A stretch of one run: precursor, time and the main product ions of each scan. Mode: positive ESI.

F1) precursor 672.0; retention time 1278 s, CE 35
mz	539.6	481.1	611.3	341.4	540.3	547.5	553.1	380.1	387.2	491.0
intensity	1000	988	779	628	609	600	597	525	438	343

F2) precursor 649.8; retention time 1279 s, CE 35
mz	514.6	551.7	514.0	556.0	444.2	276.1	407.8	604.2	466.9	297.8
intensity	1000	787	766	729	509	469	441	423	328	237

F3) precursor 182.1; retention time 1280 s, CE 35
mz	164.9	135.9
intensity	1000	260

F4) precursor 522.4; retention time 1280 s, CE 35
mz	390.9	486.0	452.7	513.7	504.2	427.0	346.0	260.9	376.2	329.8
intensity	1000	723	407	295	286	285	249	214	185	172

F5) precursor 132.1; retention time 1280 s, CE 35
mz	85.9
intensity	1000

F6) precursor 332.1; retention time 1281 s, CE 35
mz	314.1	151.9	170.1
intensity	1000	77	74

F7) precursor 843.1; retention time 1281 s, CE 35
mz	617.9	797.0	825.6	759.0	675.9
intensity	1000	684	658	646	460

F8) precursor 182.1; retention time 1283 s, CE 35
mz	164.9	136.0
intensity	1000	248

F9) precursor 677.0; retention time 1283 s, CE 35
mz	481.0	442.8	630.5	514.4	332.8	476.9	545.1	578.6	497.1	508.4
intensity	1000	925	868	866	615	570	404	334	311	288

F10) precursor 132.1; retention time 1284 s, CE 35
mz	85.9
intensity	1000

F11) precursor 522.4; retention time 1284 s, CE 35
mz	504.0	391.0	512.5	347.7	361.1	182.0	499.5	433.1	477.3	349.2
intensity	1000	766	475	254	251	219	192	165	137	92

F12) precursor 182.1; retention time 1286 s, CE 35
mz	164.9	136.0
intensity	1000	251

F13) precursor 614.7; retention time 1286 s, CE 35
mz	596.1	485.1	432.8	498.2	517.0	466.1	579.0	452.7	307.1	484.3
intensity	1000	597	548	432	383	374	318	292	269	258

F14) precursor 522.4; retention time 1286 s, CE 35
mz	391.0	504.1	501.5	391.9	182.0	424.9	264.3	305.1	378.1	278.9
intensity	1000	443	322	272	208	193	143	143	143	135

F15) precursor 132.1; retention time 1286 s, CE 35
mz	85.9
intensity	1000

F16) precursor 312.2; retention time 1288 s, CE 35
mz	132.0	294.0	270.9	266.0	248.2	304.0	182.1	181.1	130.1	267.2
intensity	1000	192	146	67	62	48	47	47	41	40

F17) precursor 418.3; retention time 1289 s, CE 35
mz	131.9	400.0	372.1	397.8	375.4	287.1	181.8	230.0	396.4	305.4
intensity	1000	281	211	176	133	112	101	90	86	83

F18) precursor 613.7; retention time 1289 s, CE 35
mz	484.1	355.1	402.1	595.0	432.0	369.9	450.8	485.3	404.1	421.2
intensity	1000	330	104	104	89	67	65	64	63	60

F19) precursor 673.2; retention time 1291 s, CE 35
mz	492.0	609.6	481.3	541.8	483.2	365.3	400.0	565.7	410.0
intensity	1000	798	574	481	359	310	257	217	176

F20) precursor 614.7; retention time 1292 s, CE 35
mz	485.2	484.3	357.1	355.1	516.6	356.1	596.2	421.9	551.0	204.0
intensity	1000	905	500	311	281	268	231	231	218	217

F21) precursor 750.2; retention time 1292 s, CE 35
mz	621.0	534.2	712.2	618.0	543.9	449.0	731.0
intensity	1000	638	375	358	274	185	121

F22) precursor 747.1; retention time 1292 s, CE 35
mz	604.8	466.0	666.8	617.8	616.8	367.0	557.7
intensity	1000	637	521	519	504	300	271

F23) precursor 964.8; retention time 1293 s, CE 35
mz	936.3	863.1
intensity	1000	253

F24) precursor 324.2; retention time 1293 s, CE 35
mz	268.1
intensity	1000

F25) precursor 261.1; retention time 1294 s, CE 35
mz	132.0	220.0	243.0	130.0	215.1	147.0	129.1	247.2	131.0	197.9
intensity	1000	430	381	183	122	65	60	59	52	40

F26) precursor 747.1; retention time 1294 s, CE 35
mz	521.0	573.1	702.9	615.9	554.9
intensity	1000	1000	908	791	791

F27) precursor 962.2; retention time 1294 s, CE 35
mz	780.8
intensity	1000

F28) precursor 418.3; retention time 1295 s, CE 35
mz	132.0	400.1	409.7	411.8	406.9	405.6	371.7	412.6	372.6	401.8
intensity	1000	433	379	273	242	208	173	172	169	158

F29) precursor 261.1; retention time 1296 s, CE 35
mz	132.0	220.1	243.0	219.4	215.2	129.8	86.0	233.1	130.9	129.0
intensity	1000	303	265	152	89	79	60	55	36	35

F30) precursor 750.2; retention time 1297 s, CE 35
mz	733.2	731.8	456.1	651.7	717.7	557.1	568.8
intensity	1000	975	501	392	329	204	204

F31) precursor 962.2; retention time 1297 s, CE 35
mz	863.7	781.1	875.4
intensity	1000	695	361

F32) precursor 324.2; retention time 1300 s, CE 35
mz	268.1	212.1	161.9
intensity	1000	34	30

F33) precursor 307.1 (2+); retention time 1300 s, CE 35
mz	355.1	129.9	298.6	484.1	275.5	269.6	242.5	538.1	409.1	299.2
intensity	1000	927	878	653	498	419	262	152	101	89

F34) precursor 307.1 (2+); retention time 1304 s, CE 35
mz	355.1	129.9	298.5	484.1	275.6	269.6	242.5	538.2	409.1	299.2
intensity	1000	962	816	602	503	351	299	150	143	104

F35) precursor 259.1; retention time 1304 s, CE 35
mz	129.9
intensity	1000

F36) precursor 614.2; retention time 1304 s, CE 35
mz	485.1	356.1	355.0	596.2	484.2	467.2	539.2
intensity	1000	578	426	330	317	80	51

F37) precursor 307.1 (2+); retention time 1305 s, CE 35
mz	355.1	129.9	298.7	484.1	275.6	269.6	242.7	538.1	409.2	356.1
intensity	1000	972	904	627	485	357	308	127	115	94

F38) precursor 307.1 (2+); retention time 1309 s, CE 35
mz	355.1	129.9	298.6	484.1	275.5	242.7	269.5	538.1	409.2	356.1
intensity	1000	926	914	606	459	302	272	178	111	101

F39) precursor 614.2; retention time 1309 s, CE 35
mz	485.1	356.1	355.1	484.2	596.3	467.2	410.2	539.2
intensity	1000	570	491	349	267	60	41	31

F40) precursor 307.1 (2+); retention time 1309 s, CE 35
mz	130.0	355.1	298.5	484.1	275.6	242.7	269.7	299.3	538.1	409.1
intensity	1000	938	778	628	511	322	321	204	141	128

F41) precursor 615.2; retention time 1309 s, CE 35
mz	486.1	357.1	597.1	355.1	485.2	356.1	484.1	468.2	411.2
intensity	1000	736	277	189	158	114	62	46	35

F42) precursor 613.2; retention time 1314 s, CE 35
mz	485.1	356.1	355.1	484.1	596.1	467.2	410.1
intensity	1000	549	476	331	266	63	35

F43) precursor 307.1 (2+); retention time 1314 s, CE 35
mz	130.0	355.1	298.6	484.1	275.7	269.7	242.7	538.2	356.1	485.2
intensity	1000	961	927	568	525	380	354	123	119	116

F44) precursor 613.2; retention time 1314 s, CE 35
mz	486.1	357.2	597.3	485.3	356.1	355.1	484.1	468.2	411.0	596.7
intensity	1000	726	225	179	128	111	57	52	45	43

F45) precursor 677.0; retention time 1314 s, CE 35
mz	667.7	432.9	659.3	660.3	641.2	461.2	392.3	612.4	312.1	605.3
intensity	1000	647	640	453	391	317	275	246	187	172

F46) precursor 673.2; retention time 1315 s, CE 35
mz	544.1	236.8	658.2	400.2	368.2	558.6	660.2	316.1	546.1	654.9
intensity	1000	221	205	188	180	178	176	131	125	123

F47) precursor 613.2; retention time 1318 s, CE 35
mz	486.1	357.1	597.1	485.2	356.2	355.1	484.2	468.2	540.1	411.2
intensity	1000	721	267	157	151	115	81	59	50	37

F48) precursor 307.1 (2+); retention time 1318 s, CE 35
mz	129.9	299.0	276.2	356.1	485.1	355.1	270.2	357.2	299.6	243.0
intensity	1000	821	651	577	523	512	459	370	334	325

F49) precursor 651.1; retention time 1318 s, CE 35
mz	522.2	633.2	393.1	378.1	504.1
intensity	1000	240	153	95	63

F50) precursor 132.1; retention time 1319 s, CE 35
mz	85.9
intensity	1000

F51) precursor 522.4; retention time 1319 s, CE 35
mz	390.9	393.0	505.2	279.0	321.4	513.4	220.2	184.1	270.3	347.1
intensity	1000	558	324	190	185	174	140	113	86	77

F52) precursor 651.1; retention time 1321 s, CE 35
mz	522.2	633.1	393.0	378.0	504.1
intensity	1000	243	173	91	82

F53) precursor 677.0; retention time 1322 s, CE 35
mz	548.0	365.6	584.3	478.6	551.1	266.2	659.4	486.6	651.9	545.3
intensity	1000	713	471	345	306	235	180	179	165	165

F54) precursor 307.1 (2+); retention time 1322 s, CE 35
mz	299.2	129.9	356.1	485.2	276.0	270.2	355.1	357.1	486.1	242.9
intensity	1000	963	479	463	421	410	396	364	252	249

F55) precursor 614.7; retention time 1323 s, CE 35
mz	485.1	356.1	355.1	484.1	596.2	486.2	357.1	597.2	467.2
intensity	1000	484	345	311	279	212	155	58	50

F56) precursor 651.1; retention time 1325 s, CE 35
mz	522.1	633.1	393.1	378.0	504.2
intensity	1000	255	163	91	54

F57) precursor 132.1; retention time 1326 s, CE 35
mz	85.9
intensity	1000

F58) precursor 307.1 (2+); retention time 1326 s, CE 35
mz	299.2	129.9	356.1	485.1	276.0	355.1	270.2	357.2	179.0	486.2
intensity	1000	860	462	401	397	383	372	311	273	230

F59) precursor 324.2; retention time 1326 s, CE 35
mz	268.1	212.0
intensity	1000	33

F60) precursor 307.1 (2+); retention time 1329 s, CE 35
mz	355.0	129.9	298.6	484.1	275.6	269.6	242.6	538.2	409.1	381.1
intensity	1000	938	818	696	491	417	296	176	116	72

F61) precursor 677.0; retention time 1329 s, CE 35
mz	385.8	601.7	530.0	502.9	659.0	445.0	613.6	547.8	547.1	435.5
intensity	1000	790	721	665	531	351	337	302	296	288

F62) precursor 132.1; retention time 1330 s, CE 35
mz	85.8
intensity	1000

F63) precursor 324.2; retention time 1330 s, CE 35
mz	268.1	212.0
intensity	1000	33

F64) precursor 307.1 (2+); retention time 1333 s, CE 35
mz	355.1	129.9	298.5	484.1	275.6	269.6	242.6	538.1	409.2	299.2
intensity	1000	956	829	647	507	360	322	153	123	69

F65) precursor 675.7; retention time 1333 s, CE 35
mz	546.0	595.6	547.0	544.0	657.1	386.9	603.9	639.3	474.3	369.0
intensity	1000	575	404	277	195	170	162	125	123	116

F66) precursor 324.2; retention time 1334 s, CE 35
mz	268.1
intensity	1000

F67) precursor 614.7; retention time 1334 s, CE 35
mz	485.1	356.1	355.1	596.2	486.1	484.1	357.2	597.2	539.4
intensity	1000	443	420	328	286	267	172	93	35

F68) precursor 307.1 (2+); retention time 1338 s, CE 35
mz	355.0	129.9	298.5	484.1	275.6	269.6	242.6	538.2	409.2	299.2
intensity	1000	921	755	651	479	328	314	171	143	96

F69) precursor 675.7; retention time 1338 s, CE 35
mz	502.0	666.3	541.1	613.1	527.9	546.2	639.1	657.4	494.6	613.9
intensity	1000	853	839	773	715	715	610	571	537	524

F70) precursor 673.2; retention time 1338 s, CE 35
mz	544.2	399.9	655.0	628.9	368.0	481.1	609.2	584.8	542.0	627.0
intensity	1000	494	251	177	173	134	104	87	78	77

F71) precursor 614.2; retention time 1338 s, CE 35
mz	485.1	356.1	355.0	484.2	596.2	467.3	539.2	542.0	466.7
intensity	1000	630	549	421	271	52	49	37	35

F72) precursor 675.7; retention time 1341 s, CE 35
mz	333.8	657.2	655.3	573.4	586.1	595.0	494.9	546.1	629.7	583.1
intensity	1000	905	839	820	816	701	495	470	441	361

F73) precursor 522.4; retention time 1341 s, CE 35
mz	391.0	513.2	504.0	393.3	409.8	398.4	333.1	476.2	475.5	413.9
intensity	1000	629	362	274	258	221	212	212	206	204

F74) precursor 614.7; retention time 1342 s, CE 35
mz	485.1	356.0	484.2	355.0	486.2	596.2	357.1	597.2	410.1	467.2
intensity	1000	578	500	430	400	257	251	106	48	33

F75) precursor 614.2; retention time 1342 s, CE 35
mz	485.2	355.0	356.1	484.1	596.1	410.3	467.4
intensity	1000	676	676	384	381	77	41

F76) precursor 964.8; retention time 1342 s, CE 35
mz	380.9	824.8	541.7	891.2	733.3
intensity	1000	871	566	373	352

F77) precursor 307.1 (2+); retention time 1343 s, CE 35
mz	129.9	298.7	355.1	484.2	275.7	269.7	242.7	356.0	179.0	538.1
intensity	1000	942	819	641	539	370	292	148	137	125

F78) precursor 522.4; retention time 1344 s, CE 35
mz	391.0	508.3	513.5	458.2	503.9	241.1	413.8	486.5	360.9	366.1
intensity	1000	322	193	182	160	141	126	95	94	93

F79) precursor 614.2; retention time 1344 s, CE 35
mz	485.2	356.1	355.1	484.2	596.2	409.1	467.2
intensity	1000	535	475	332	247	53	37

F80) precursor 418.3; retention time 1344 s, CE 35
mz	132.0	410.9	412.0	305.2	286.9	372.3	400.1	361.4	256.1	406.6
intensity	1000	159	156	149	132	132	104	72	67	52

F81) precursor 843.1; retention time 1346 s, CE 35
mz	745.2	825.2	675.7	713.0	706.2	666.1	714.8	770.6	650.9
intensity	1000	569	466	465	453	275	274	197	157

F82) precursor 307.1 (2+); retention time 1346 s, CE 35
mz	298.7	355.1	129.9	484.1	275.6	269.7	242.6	538.1	356.1	179.0
intensity	1000	988	984	670	533	421	298	148	140	136

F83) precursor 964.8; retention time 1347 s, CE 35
mz	706.1	867.8
intensity	1000	284

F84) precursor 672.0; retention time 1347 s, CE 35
mz	379.1	607.1	599.6	466.9	336.2	484.8	574.0	630.1	439.2	628.3
intensity	1000	779	614	545	511	437	390	319	283	278

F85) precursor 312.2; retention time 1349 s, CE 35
mz	132.0	294.0	295.0	270.5	303.4	306.8	289.1	267.3	180.9	136.9
intensity	1000	233	99	77	70	69	63	43	40	36

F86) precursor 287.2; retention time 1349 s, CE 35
mz	269.1	278.6	242.0	222.9	199.1	224.9	125.0	277.6	270.2	274.1
intensity	1000	362	357	287	250	231	154	148	147	146

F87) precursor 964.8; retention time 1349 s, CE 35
mz	816.5	866.5	772.3
intensity	1000	702	352

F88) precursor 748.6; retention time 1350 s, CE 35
mz	343.4	475.2	731.3	597.0
intensity	1000	955	329	220

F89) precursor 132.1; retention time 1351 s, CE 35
mz	85.9
intensity	1000

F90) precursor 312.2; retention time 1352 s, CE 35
mz	132.1	294.2	295.2	271.0	305.8	291.9	250.2	298.6	264.4	307.0
intensity	1000	217	128	128	89	56	39	32	31	30

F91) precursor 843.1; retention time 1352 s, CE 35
mz	746.0	824.6	799.3	793.5	675.5
intensity	1000	849	527	423	272

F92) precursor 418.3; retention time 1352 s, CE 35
mz	131.9	400.0	411.8	287.1	374.0	410.1	401.8	322.4	372.1	256.0
intensity	1000	326	191	177	146	141	140	129	122	95

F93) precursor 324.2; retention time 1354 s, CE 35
mz	268.1
intensity	1000

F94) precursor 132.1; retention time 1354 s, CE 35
mz	85.9
intensity	1000

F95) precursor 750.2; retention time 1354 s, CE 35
mz	704.2	631.4	690.2	652.2	346.9
intensity	1000	666	615	540	305

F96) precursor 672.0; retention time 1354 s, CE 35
mz	525.0	566.4	653.2	633.6	542.8	627.5	651.7	417.0	387.1	491.1
intensity	1000	858	439	415	378	299	281	256	245	242

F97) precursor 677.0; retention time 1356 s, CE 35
mz	647.3	464.4	480.3	631.0	491.1
intensity	1000	729	709	266	186

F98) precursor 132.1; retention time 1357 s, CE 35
mz	85.9
intensity	1000

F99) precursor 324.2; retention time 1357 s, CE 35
mz	268.1	212.0
intensity	1000	35

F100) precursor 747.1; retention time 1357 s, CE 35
mz	615.6	342.3	682.0	372.0	675.1
intensity	1000	747	733	338	172

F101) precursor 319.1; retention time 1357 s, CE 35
mz	132.0	301.0	313.5	179.0	188.0	310.5	307.7
intensity	1000	112	53	49	44	36	30

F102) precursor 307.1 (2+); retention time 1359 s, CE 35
mz	355.0	298.5	129.9	484.1	275.6	269.6	242.5	538.2	409.2	356.1
intensity	1000	961	958	680	529	370	298	144	127	83

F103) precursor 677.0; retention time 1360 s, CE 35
mz	638.9	430.2	433.0	574.2	496.7	548.3	447.4	594.4	633.1	551.9
intensity	1000	596	595	420	273	270	259	251	228	193

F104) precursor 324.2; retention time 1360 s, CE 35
mz	268.1	212.1
intensity	1000	39

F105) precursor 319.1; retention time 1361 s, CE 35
mz	132.0	301.0	188.0	179.1	287.8
intensity	1000	56	45	40	33

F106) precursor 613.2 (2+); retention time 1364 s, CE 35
mz	484.1	355.2	595.1	466.2	538.2
intensity	1000	705	231	55	37

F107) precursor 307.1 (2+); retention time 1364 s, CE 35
mz	129.9	355.1	298.5	484.1	275.5	269.5	242.6	538.2	409.1	485.2
intensity	1000	964	880	659	430	380	336	179	119	87

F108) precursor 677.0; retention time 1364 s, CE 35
mz	547.3	490.0	622.6	530.4	442.5	489.4	460.2
intensity	1000	585	316	185	163	117	83

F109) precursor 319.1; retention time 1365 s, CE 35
mz	132.0	301.1
intensity	1000	54

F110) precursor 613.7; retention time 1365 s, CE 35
mz	484.1	355.1	595.2	485.2	356.2	466.1	596.2	538.2	409.1
intensity	1000	882	266	99	63	43	40	34	31

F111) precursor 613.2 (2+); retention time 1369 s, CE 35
mz	484.2	355.1	595.2	466.2	409.1	538.2
intensity	1000	800	188	55	47	34

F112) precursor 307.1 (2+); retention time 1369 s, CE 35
mz	129.9	355.1	298.5	484.1	275.6	269.6	242.7	538.2	409.1	299.1
intensity	1000	948	833	535	482	290	277	173	139	104

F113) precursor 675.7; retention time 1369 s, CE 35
mz	529.0	538.9	576.6	459.2	598.3	402.1	544.0	502.0	657.2
intensity	1000	540	419	354	255	254	206	205	204

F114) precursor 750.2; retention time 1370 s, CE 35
mz	665.8	573.1	618.9	652.2	347.1	446.0
intensity	1000	854	658	333	231	151

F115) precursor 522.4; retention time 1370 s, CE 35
mz	423.9	456.7	342.0	504.3	442.2	347.3	446.3	450.1	350.4	459.3
intensity	1000	726	719	531	510	479	421	421	406	405

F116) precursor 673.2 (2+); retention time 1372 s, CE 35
mz	560.9	391.3	574.7	650.9	545.2	400.0	307.2	392.1	568.2	654.8
intensity	1000	692	621	599	522	466	450	407	388	265

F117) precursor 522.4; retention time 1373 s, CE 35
mz	391.3	390.6	434.2	244.0	183.1	226.3	486.4	373.3	505.0	485.7
intensity	1000	883	362	270	264	256	213	179	157	156

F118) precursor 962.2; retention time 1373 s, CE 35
mz	800.3
intensity	1000

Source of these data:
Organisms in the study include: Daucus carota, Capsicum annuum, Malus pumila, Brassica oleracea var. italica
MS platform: LTQ-FT (Thermo Fisher Scientific)
This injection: tissue: shoot; isolate: KDRI2022_SE62_KP005; organism: Brassica rapa var. pekinensis
Title: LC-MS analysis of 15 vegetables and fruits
